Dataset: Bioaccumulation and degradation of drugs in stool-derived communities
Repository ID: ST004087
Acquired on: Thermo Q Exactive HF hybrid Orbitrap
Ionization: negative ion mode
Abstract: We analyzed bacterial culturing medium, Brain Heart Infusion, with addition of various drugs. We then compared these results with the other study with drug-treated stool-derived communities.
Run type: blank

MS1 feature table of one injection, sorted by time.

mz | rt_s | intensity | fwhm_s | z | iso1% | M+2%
333.987 | 137 | 1.4e5 | 2 | - | - | -
517.160 | 137 | 1.3e5 | 2 | - | - | -
232.931 | 137 | 8.7e4 | 4 | - | - | -
353.037 | 137 | 8.1e4 | 2 | - | - | -
352.049 | 137 | 7.0e4 | 2 | - | - | -
175.981 | 137 | 4.3e4 | 3 | - | - | -
310.002 | 137 | 3.3e4 | 2 | - | - | -
251.021 | 137 | 3.2e4 | 5 | - | - | -
304.102 | 137 | 3.1e4 | 2 | - | - | -
118.022 | 137 | 2.7e4 | 2 | - | - | -
387.026 | 137 | 2.4e4 | 3 | - | - | -
319.039 | 137 | 2.2e4 | 9 | - | - | -
146.024 | 137 | 2.0e4 | 3 | - | - | -
207.107 | 137 | 1.4e5 | 2 | - | - | -
549.957 | 137 | 1.1e5 | 2 | - | - | -
135.970 | 137 | 1.1e5 | 16 | - | - | -
346.013 | 137 | 1.1e5 | 2 | - | - | -
335.984 | 137 | 7.8e4 | 2 | - | - | -
159.007 | 137 | 6.7e4 | 4 | - | - | -
412.003 | 137 | 6.6e4 | 2 | - | - | -
499.975 | 137 | 5.5e4 | 2 | - | - | -
539.928 | 137 | 4.1e4 | 2 | - | - | -
175.001 | 137 | 3.7e4 | 14 | - | - | -
371.034 | 137 | 3.6e4 | 2 | - | - | -
282.046 | 137 | 3.2e4 | 2 | - | - | -
319.002 | 137 | 2.8e4 | 4 | - | - | -
567.962 | 137 | 2.8e4 | 2 | - | - | -
119.016 | 137 | 2.7e4 | 3 | - | - | -
171.007 | 137 | 2.6e4 | 5 | - | - | -
130.114 | 137 | 2.4e4 | 4 | - | - | -
351.045 | 137 | 2.4e4 | 3 | - | - | -
363.028 | 137 | 2.1e4 | 4 | - | - | -
256.921 | 137 | 2.1e4 | 2 | - | - | -
292.075 | 138 | 1.2e5 | 2 | - | - | -
127.000 | 138 | 7.2e4 | 16 | - | - | -
438.006 | 138 | 4.6e4 | 2 | - | - | -
236.999 | 138 | 3.2e4 | 3 | - | - | -
157.025 | 138 | 2.8e4 | 4 | - | - | -
169.086 | 138 | 2.7e4 | 6 | - | - | -
325.184 | 138 | 2.1e4 | 3 | - | - | -
383.015 | 138 | 2.0e4 | 3 | - | - | -
197.963 | 138 | 1.2e5 | 6 | - | - | -
323.014 | 138 | 3.6e4 | 6 | - | - | -
226.995 | 139 | 5.4e4 | 6 | - | - | -
342.877 | 139 | 4.6e4 | 4 | - | - | -
61.996 | 139 | 4.6e4 | 5 | - | - | -
414.768 | 139 | 4.5e4 | 3 | - | - | -
190.918 | 139 | 3.1e4 | 2 | - | - | -
89.004 | 139 | 2.8e4 | 7 | - | - | -
112.992 | 139 | 2.7e4 | 5 | - | - | -
118.930 | 139 | 2.7e4 | 2 | - | - | -
276.018 | 139 | 9.1e4 | 3 | - | - | -
241.010 | 139 | 6.6e4 | 16 | - | - | -
259.001 | 139 | 5.3e4 | 11 | - | - | -
331.807 | 139 | 3.7e4 | 9 | - | - | -
283.021 | 139 | 2.7e4 | 12 | - | - | -
488.807 | 139 | 2.6e4 | 5 | - | - | -
390.763 | 139 | 2.4e4 | 1 | - | - | -
416.766 | 139 | 2.3e4 | 3 | - | - | -
328.836 | 139 | 2.0e4 | 3 | - | - | -
238.915 | 139 | 4.9e4 | 6 | - | - | -
194.988 | 139 | 4.4e4 | 21 | - | - | -
139.998 | 139 | 3.9e4 | 11 | - | - | -
478.779 | 139 | 2.4e4 | 3 | - | - | -
126.030 | 139 | 2.3e4 | 7 | - | - | -
424.797 | 140 | 8.2e4 | 4 | - | - | -
257.005 | 140 | 3.7e4 | 10 | - | - | -
181.899 | 140 | 2.9e4 | 6 | - | - | -
265.989 | 140 | 2.4e4 | 1 | - | - | -
369.035 | 140 | 2.4e4 | 5 | - | - | -
485.770 | 140 | 2.3e4 | 5 | - | - | -
125.899 | 140 | 2.2e4 | 3 | - | - | -
337.861 | 140 | 4.3e4 | 7 | - | - | -
348.817 | 140 | 3.1e4 | 6 | - | - | -
275.906 | 140 | 2.9e4 | 3 | - | - | -
243.171 | 140 | 2.1e4 | 8 | - | - | -
308.998 | 140 | 2.0e4 | 2 | - | - | -
554.754 | 140 | 4.3e4 | 10 | - | - | -
492.732 | 140 | 4.1e4 | 7 | - | - | -
403.831 | 140 | 3.3e4 | 9 | - | - | -
145.086 | 140 | 2.1e4 | 4 | - | - | -
163.014 | 140 | 2.0e4 | 4 | - | - | -
307.856 | 140 | 6.5e4 | 6 | - | - | -
487.767 | 140 | 4.2e4 | 4 | - | - | -
134.914 | 140 | 4.1e4 | 10 | - | - | -
388.766 | 140 | 3.7e4 | 5 | - | - | -
335.862 | 140 | 3.2e4 | 9 | - | - | -
164.875 | 140 | 3.0e4 | 3 | - | - | -
159.878 | 140 | 2.8e4 | 5 | - | - | -
155.873 | 140 | 2.5e4 | 4 | - | - | -
407.826 | 140 | 2.4e4 | 2 | - | - | -
129.030 | 140 | 2.2e4 | 3 | - | - | -
224.908 | 140 | 2.2e4 | 6 | - | - | -
249.095 | 141 | 6.4e4 | 2 | - | - | -
374.817 | 141 | 6.1e4 | 7 | - | - | -
239.066 | 141 | 5.6e4 | 2 | - | - | -
94.916 | 141 | 5.3e4 | 9 | - | - | -
364.872 | 141 | 4.6e4 | 8 | - | - | -
125.899 | 141 | 4.3e4 | 4 | - | - | -
375.816 | 141 | 4.1e4 | 6 | - | - | -
328.812 | 141 | 4.1e4 | 6 | - | - | -
112.977 | 141 | 3.5e4 | 8 | - | - | -
148.942 | 141 | 3.3e4 | 11 | - | - | -
267.874 | 141 | 3.0e4 | 5 | - | - | -
150.915 | 141 | 2.9e4 | 7 | - | - | -
296.919 | 141 | 2.7e4 | 6 | - | - | -
125.872 | 141 | 2.5e4 | 3 | - | - | -
122.893 | 141 | 2.3e4 | 4 | - | - | -
189.906 | 141 | 2.2e4 | 3 | - | - | -
306.772 | 141 | 2.0e4 | 3 | - | - | -
197.889 | 141 | 1.8e5 | 10 | - | - | -
398.794 | 141 | 1.2e5 | 8 | - | - | -
334.864 | 141 | 5.0e4 | 9 | - | - | -
488.766 | 141 | 4.3e4 | 7 | - | - | -
187.815 | 141 | 3.4e4 | 5 | - | - | -
474.760 | 141 | 2.7e4 | 4 | - | - | -
204.993 | 141 | 2.6e4 | 9 | - | - | -
379.781 | 141 | 2.4e4 | 5 | - | - | -
138.906 | 142 | 2.1e5 | 12 | - | - | -
486.766 | 142 | 1.6e5 | 7 | - | - | -
326.830 | 142 | 1.3e5 | 8 | - | - | -
162.878 | 142 | 6.4e4 | 3 | - | - | -
380.809 | 142 | 3.2e4 | 9 | - | - | -
472.761 | 142 | 3.2e4 | 6 | - | - | -
632.697 | 142 | 2.4e4 | 3 | - | - | -
384.846 | 142 | 2.0e5 | 8 | - | - | -
92.919 | 142 | 1.3e5 | 12 | - | - | -
220.988 | 142 | 8.2e4 | 3 | - | - | -
502.761 | 142 | 8.0e4 | 6 | - | - | -
476.738 | 142 | 7.5e4 | 5 | - | - | -
308.864 | 142 | 4.2e4 | 8 | - | - | -
586.691 | 142 | 4.0e4 | 5 | - | - | -
325.184 | 142 | 3.5e4 | 6 | - | - | -
478.736 | 142 | 3.2e4 | 5 | - | - | -
318.798 | 142 | 3.1e4 | 3 | - | - | -
168.886 | 142 | 2.7e4 | 6 | - | - | -
508.709 | 142 | 2.4e4 | 3 | - | - | -
462.805 | 142 | 2.1e4 | 6 | - | - | -
385.845 | 142 | 9.6e4 | 8 | - | - | -
112.989 | 142 | 6.2e4 | 7 | - | - | -
146.970 | 142 | 5.4e4 | 4 | - | - | -
408.785 | 142 | 5.2e4 | 6 | - | - | -
328.827 | 142 | 4.7e4 | 6 | - | - | -
368.830 | 142 | 3.3e4 | 6 | - | - | -
164.035 | 142 | 3.0e4 | 11 | - | - | -
383.015 | 142 | 2.3e4 | 2 | - | - | -
324.835 | 142 | 2.3e4 | 3 | - | - | -
339.009 | 142 | 2.0e4 | 4 | - | - | -
147.938 | 143 | 7.4e4 | 9 | - | - | -
163.928 | 143 | 5.9e4 | 10 | - | - | -
187.928 | 143 | 4.0e4 | 8 | - | - | -
389.810 | 143 | 3.7e4 | 6 | - | - | -
484.771 | 143 | 3.4e4 | 7 | - | - | -
173.081 | 143 | 3.1e4 | 14 | - | - | -
365.024 | 143 | 2.7e4 | 6 | - | - | -
342.824 | 143 | 6.8e4 | 5 | - | - | -
518.738 | 143 | 5.5e4 | 4 | - | - | -
454.829 | 143 | 4.9e4 | 7 | - | - | -
240.104 | 143 | 4.8e4 | 2 | - | - | -
242.900 | 143 | 3.5e4 | 7 | - | - | -
388.842 | 143 | 1.8e5 | 7 | - | - | -
418.813 | 143 | 1.6e5 | 5 | - | - | -
358.846 | 143 | 1.3e5 | 7 | - | - | -
482.790 | 143 | 7.7e4 | 6 | - | - | -
390.837 | 143 | 6.1e4 | 12 | - | - | -
420.812 | 143 | 3.0e4 | 3 | - | - | -
467.787 | 143 | 2.6e4 | 3 | - | - | -
207.918 | 143 | 1.7e5 | 11 | - | - | -
103.919 | 143 | 5.3e4 | 10 | - | - | -
168.980 | 143 | 4.8e4 | 16 | - | - | -
311.169 | 143 | 3.8e4 | 11 | - | - | -
406.828 | 143 | 3.7e4 | 7 | - | - | -
484.790 | 143 | 3.2e4 | 6 | - | - | -
309.892 | 143 | 2.8e4 | 10 | - | - | -
178.883 | 143 | 2.7e4 | 7 | - | - | -
353.849 | 143 | 2.3e4 | 4 | - | - | -
381.839 | 143 | 2.2e4 | 3 | - | - | -
387.842 | 144 | 1.7e5 | 8 | - | - | -
242.907 | 144 | 5.6e4 | 9 | - | - | -
61.988 | 144 | 3.6e4 | 6 | - | - | -
416.817 | 144 | 3.6e4 | 3 | - | - | -
152.904 | 144 | 3.3e4 | 5 | - | - | -
90.999 | 144 | 2.4e4 | 5 | - | - | -
410.782 | 144 | 2.2e4 | 3 | - | - | -
338.840 | 144 | 8.3e4 | 9 | - | - | -
273.883 | 144 | 6.0e4 | 3 | - | - | -
417.805 | 144 | 3.8e4 | 7 | - | - | -
262.854 | 144 | 9.7e4 | 6 | - | - | -
349.867 | 144 | 9.2e4 | 9 | - | - | -
191.928 | 144 | 6.5e4 | 4 | - | - | -
188.912 | 144 | 6.4e4 | 3 | - | - | -
137.986 | 144 | 6.0e4 | 9 | - | - | -
233.970 | 144 | 3.8e4 | 5 | - | - | -
419.814 | 144 | 3.4e4 | 4 | - | - | -
262.002 | 144 | 2.9e4 | 5 | - | - | -
385.833 | 144 | 2.9e4 | 6 | - | - | -
394.817 | 144 | 2.8e4 | 6 | - | - | -
387.870 | 144 | 2.8e4 | 5 | - | - | -
257.913 | 144 | 2.0e4 | 2 | - | - | -
144.943 | 145 | 2.2e5 | 10 | - | - | -
196.894 | 145 | 1.6e5 | 10 | - | - | -
385.874 | 145 | 1.6e5 | 13 | - | - | -
367.863 | 145 | 9.3e4 | 6 | - | - | -
404.846 | 145 | 6.2e4 | 8 | - | - | -
122.975 | 145 | 6.2e4 | 16 | - | - | -
264.851 | 145 | 4.3e4 | 6 | - | - | -
69.005 | 145 | 3.3e4 | 12 | - | - | -
440.795 | 145 | 3.2e4 | 4 | - | - | -
105.935 | 145 | 2.7e4 | 8 | - | - | -
290.885 | 145 | 2.5e4 | 2 | - | - | -
389.842 | 145 | 2.1e4 | 7 | - | - | -
159.029 | 145 | 6.2e4 | 3 | - | - | -
340.870 | 145 | 6.1e4 | 8 | - | - | -
310.902 | 145 | 5.6e4 | 8 | - | - | -
234.921 | 145 | 4.5e4 | 8 | - | - | -
196.994 | 145 | 2.2e4 | 3 | - | - | -
235.953 | 146 | 2.1e5 | 3 | - | - | -
232.925 | 146 | 1.9e5 | 9 | - | - | -
288.947 | 146 | 1.5e5 | 2 | - | - | -
278.930 | 146 | 7.6e4 | 8 | - | - | -
237.949 | 146 | 4.6e4 | 4 | - | - | -
191.013 | 146 | 4.6e4 | 6 | - | - | -
255.026 | 146 | 3.9e4 | 15 | - | - | -
287.951 | 146 | 3.8e4 | 2 | - | - | -
364.928 | 146 | 3.5e4 | 2 | - | - | -
115.003 | 146 | 3.5e4 | 6 | - | - | -
111.006 | 146 | 2.7e4 | 14 | - | - | -
155.874 | 146 | 2.1e4 | 2 | - | - | -
301.019 | 146 | 1.7e5 | 2 | - | - | -
123.901 | 146 | 1.2e5 | 12 | - | - | -
173.957 | 146 | 1.1e5 | 8 | - | - | -
209.934 | 146 | 8.2e4 | 2 | - | - | -
72.992 | 146 | 7.0e4 | 14 | - | - | -
286.912 | 146 | 6.8e4 | 3 | - | - | -
215.033 | 146 | 6.7e4 | 7 | - | - | -
223.020 | 146 | 6.0e4 | 9 | - | - | -
149.007 | 146 | 4.8e4 | 6 | - | - | -
515.942 | 146 | 4.3e4 | 2 | - | - | -
98.906 | 146 | 4.3e4 | 8 | - | - | -
212.927 | 146 | 3.7e4 | 3 | - | - | -
188.998 | 146 | 3.7e4 | 12 | - | - | -
290.943 | 146 | 3.6e4 | 6 | - | - | -
449.955 | 146 | 3.1e4 | 2 | - | - | -
481.107 | 146 | 3.1e4 | 2 | - | - | -
317.007 | 146 | 3.0e4 | 6 | - | - | -
236.999 | 146 | 2.6e4 | 7 | - | - | -
269.006 | 146 | 2.2e4 | 6 | - | - | -
136.862 | 146 | 2.1e5 | 14 | - | - | -
413.120 | 146 | 1.9e5 | 2 | - | - | -
224.081 | 146 | 1.5e5 | 2 | - | - | -
293.993 | 146 | 1.4e5 | 2 | - | - | -
94.980 | 146 | 1.4e5 | 14 | - | - | -
281.967 | 146 | 1.3e5 | 2 | - | - | -
339.838 | 146 | 1.2e5 | 13 | - | - | -
300.029 | 146 | 1.1e5 | 2 | - | - | -
210.969 | 146 | 1.1e5 | 5 | - | - | -
154.947 | 146 | 1.1e5 | 8 | - | - | -
283.964 | 146 | 8.1e4 | 2 | - | - | -
343.027 | 146 | 6.9e4 | 2 | - | - | -
125.899 | 146 | 6.3e4 | 2 | - | - | -
353.996 | 146 | 5.3e4 | 2 | - | - | -
415.120 | 146 | 5.0e4 | 2 | - | - | -
122.989 | 146 | 4.4e4 | 8 | - | - | -
331.933 | 146 | 4.0e4 | 7 | - | - | -
211.931 | 146 | 4.0e4 | 3 | - | - | -
437.999 | 146 | 3.9e4 | 2 | - | - | -
171.007 | 146 | 3.8e4 | 6 | - | - | -
331.022 | 146 | 3.7e4 | 7 | - | - | -
297.020 | 146 | 3.3e4 | 3 | - | - | -
128.062 | 146 | 2.9e4 | 9 | - | - | -
188.941 | 147 | 2.2e5 | 3 | - | - | -
191.019 | 147 | 1.7e5 | 6 | - | - | -
249.019 | 147 | 9.7e4 | 5 | - | - | -
88.987 | 147 | 9.1e4 | 7 | - | - | -
103.003 | 147 | 8.7e4 | 4 | - | - | -
252.994 | 147 | 8.6e4 | 6 | - | - | -
92.995 | 147 | 7.3e4 | 9 | - | - | -
131.034 | 147 | 6.7e4 | 14 | - | - | -
239.015 | 147 | 5.2e4 | 10 | - | - | -
128.061 | 147 | 4.4e4 | 23 | - | - | -
250.998 | 147 | 3.4e4 | 5 | - | - | -
128.009 | 147 | 3.4e4 | 3 | - | - | -
188.984 | 147 | 3.0e4 | 5 | - | - | -
289.886 | 147 | 1.6e5 | 9 | - | - | -
186.933 | 147 | 1.4e5 | 3 | - | - | -
185.947 | 147 | 9.1e4 | 3 | - | - | -
142.943 | 147 | 6.2e4 | 3 | - | - | -
143.951 | 147 | 5.4e4 | 3 | - | - | -
264.882 | 147 | 5.3e4 | 9 | - | - | -
221.903 | 147 | 5.2e4 | 4 | - | - | -
174.828 | 147 | 4.5e4 | 4 | - | - | -
217.029 | 147 | 2.8e4 | 4 | - | - | -
87.019 | 147 | 2.6e4 | 2 | - | - | -
263.035 | 147 | 2.5e4 | 3 | - | - | -
239.903 | 148 | 1.6e5 | 9 | - | - | -
235.003 | 148 | 1.5e5 | 3 | - | - | -
265.851 | 148 | 1.4e5 | 3 | - | - | -
327.859 | 148 | 1.3e5 | 4 | - | - | -
257.819 | 148 | 1.3e5 | 2 | - | - | -
255.822 | 148 | 1.3e5 | 3 | - | - | -
267.010 | 148 | 1.2e5 | 5 | - | - | -
217.013 | 148 | 9.1e4 | 5 | - | - | -
157.931 | 148 | 7.9e4 | 4 | - | - | -
235.908 | 148 | 6.1e4 | 8 | - | - | -
189.940 | 148 | 5.5e4 | 4 | - | - | -
281.026 | 148 | 4.7e4 | 5 | - | - | -
165.019 | 148 | 4.6e4 | 8 | - | - | -
333.896 | 148 | 4.6e4 | 9 | - | - | -
259.816 | 148 | 4.5e4 | 2 | - | - | -
319.827 | 148 | 4.2e4 | 3 | - | - | -
347.833 | 148 | 3.7e4 | 2 | - | - | -
157.011 | 148 | 3.6e4 | 5 | - | - | -
94.924 | 148 | 3.5e4 | 5 | - | - | -
186.077 | 148 | 2.3e4 | 3 | - | - | -
381.019 | 148 | 2.2e4 | 2 | - | - | -
146.922 | 148 | 2.0e5 | 9 | - | - | -
317.830 | 148 | 2.0e5 | 2 | - | - | -
168.836 | 148 | 1.4e5 | 4 | - | - | -
174.956 | 148 | 1.3e5 | 15 | - | - | -
206.905 | 148 | 1.2e5 | 4 | - | - | -
172.830 | 148 | 1.1e5 | 4 | - | - | -
219.845 | 148 | 8.7e4 | 3 | - | - | -
351.868 | 148 | 8.6e4 | 4 | - | - | -
237.871 | 148 | 7.2e4 | 6 | - | - | -
221.842 | 148 | 7.1e4 | 3 | - | - | -
279.857 | 148 | 6.9e4 | 3 | - | - | -
315.938 | 148 | 4.9e4 | 5 | - | - | -
256.888 | 148 | 4.7e4 | 2 | - | - | -
248.922 | 148 | 4.2e4 | 3 | - | - | -
277.877 | 148 | 3.9e4 | 4 | - | - | -
408.858 | 148 | 3.9e4 | 5 | - | - | -
196.877 | 148 | 3.5e4 | 2 | - | - | -
159.085 | 148 | 2.6e4 | 8 | - | - | -
285.909 | 149 | 2.2e5 | 9 | - | - | -
171.910 | 149 | 1.9e5 | 3 | - | - | -
214.879 | 149 | 1.5e5 | 3 | - | - | -
372.808 | 149 | 1.5e5 | 4 | 1 | 29 | -
307.896 | 149 | 9.8e4 | 7 | - | - | -
148.918 | 149 | 9.8e4 | 6 | - | - | -
90.933 | 149 | 8.7e4 | 6 | - | - | -
90.987 | 149 | 8.1e4 | 6 | - | - | -
317.880 | 149 | 7.5e4 | 7 | - | - | -
119.946 | 149 | 6.4e4 | 6 | - | - | -
61.978 | 149 | 6.1e4 | 8 | - | - | -
472.834 | 149 | 5.9e4 | 4 | - | - | -
277.828 | 149 | 5.3e4 | 2 | - | - | -
211.885 | 149 | 4.9e4 | 2 | - | - | -
185.006 | 149 | 4.5e4 | 10 | - | - | -
453.859 | 149 | 4.3e4 | 2 | - | - | -
176.895 | 149 | 4.0e4 | 5 | - | - | -
257.857 | 149 | 3.9e4 | 3 | - | - | -
198.988 | 149 | 3.9e4 | 2 | - | - | -
201.957 | 149 | 3.7e4 | 4 | - | - | -
290.885 | 149 | 2.6e4 | 3 | - | - | -
235.926 | 149 | 2.2e5 | 19 | - | - | -
135.894 | 149 | 1.7e5 | 2 | - | - | -
294.831 | 149 | 1.4e5 | 3 | 1 | 24 | -
98.024 | 149 | 1.4e5 | 23 | - | - | -
271.897 | 149 | 1.1e5 | 5 | - | - | -
178.903 | 149 | 1.1e5 | 4 | - | - | -
119.923 | 149 | 1.1e5 | 5 | - | - | -
199.851 | 149 | 9.6e4 | 4 | - | - | -
275.879 | 149 | 9.5e4 | 3 | - | - | -
132.899 | 149 | 8.5e4 | 3 | - | - | -
229.874 | 149 | 7.6e4 | 5 | - | - | -
338.859 | 149 | 7.1e4 | 4 | - | - | -
267.848 | 149 | 7.1e4 | 4 | - | - | -
236.953 | 149 | 6.7e4 | 5 | - | - | -
115.915 | 149 | 6.7e4 | 2 | - | - | -
161.913 | 149 | 6.7e4 | 2 | - | - | -
137.891 | 149 | 6.2e4 | 2 | - | - | -
362.875 | 149 | 5.1e4 | 11 | - | - | -
276.887 | 149 | 5.0e4 | 4 | - | - | -
97.930 | 149 | 4.9e4 | 12 | - | - | -
218.853 | 149 | 4.8e4 | 3 | - | - | -
311.833 | 149 | 4.7e4 | 3 | - | - | -
175.908 | 149 | 4.5e4 | 4 | - | - | -
212.965 | 149 | 4.4e4 | 5 | - | - | -
490.778 | 149 | 4.3e4 | 2 | - | - | -
78.958 | 149 | 3.8e4 | 8 | - | - | -
236.870 | 149 | 3.7e4 | 7 | - | - | -
486.802 | 149 | 3.6e4 | 3 | - | - | -
157.050 | 149 | 3.5e4 | 27 | - | - | -
196.947 | 149 | 3.4e4 | 6 | - | - | -
326.862 | 149 | 3.3e4 | 9 | - | - | -
199.022 | 149 | 3.1e4 | 5 | - | - | -
76.969 | 149 | 3.1e4 | 6 | - | - | -
159.939 | 149 | 3.0e4 | 4 | - | - | -
231.029 | 149 | 2.6e4 | 4 | - | - | -
403.878 | 149 | 1.2e5 | 5 | - | - | -
300.912 | 149 | 8.3e4 | 4 | - | - | -
217.854 | 149 | 7.1e4 | 4 | - | - | -
171.946 | 149 | 5.9e4 | 4 | - | - | -
224.908 | 149 | 5.4e4 | 7 | - | - | -
353.896 | 149 | 4.4e4 | 5 | - | - | -
239.871 | 149 | 4.0e4 | 4 | - | - | -
284.841 | 149 | 3.8e4 | 5 | - | - | -
126.030 | 149 | 3.7e4 | 11 | - | - | -
202.929 | 149 | 3.7e4 | 4 | - | - | -
406.847 | 149 | 3.5e4 | 4 | - | - | -
